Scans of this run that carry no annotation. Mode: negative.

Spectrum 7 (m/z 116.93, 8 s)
mz,intensity
100.93,62
116.93,100

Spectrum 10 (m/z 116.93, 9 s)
mz,intensity
100.92,100
116.93,98

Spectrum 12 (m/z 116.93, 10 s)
mz,intensity
100.93,100
116.93,83

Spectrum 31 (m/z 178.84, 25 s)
mz,intensity
178.84,100

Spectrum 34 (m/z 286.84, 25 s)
mz,intensity
119.00,28
152.01,31
286.74,100

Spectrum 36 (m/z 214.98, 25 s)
mz,intensity
100.01,28
100.99,100
116.98,56
119.00,20
155.00,19

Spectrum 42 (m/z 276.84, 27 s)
mz,intensity
115.04,21
126.90,84
160.84,94
162.84,33
177.87,100
179.87,73
204.91,21
276.80,23

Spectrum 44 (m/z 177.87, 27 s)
mz,intensity
160.84,100
177.87,47

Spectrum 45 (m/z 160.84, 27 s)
mz,intensity
100.41,12
158.85,32
160.84,100

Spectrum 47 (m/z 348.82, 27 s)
mz,intensity
102.99,30
117.00,23
126.90,100
159.92,21
160.84,26
202.90,37
204.90,43
220.91,57
250.89,46

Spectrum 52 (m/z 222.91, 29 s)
mz,intensity
126.90,100
204.90,23

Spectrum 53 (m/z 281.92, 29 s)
mz,intensity
126.90,100
174.84,21
200.92,45
202.92,15

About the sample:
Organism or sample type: Asparagopsis taxiformis
Mass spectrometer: Bruker timsTOF
This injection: material: gametophyte thalli; time: Summer; sampling year: 2021; month: 8; site: Shikmona; temp: 29
Data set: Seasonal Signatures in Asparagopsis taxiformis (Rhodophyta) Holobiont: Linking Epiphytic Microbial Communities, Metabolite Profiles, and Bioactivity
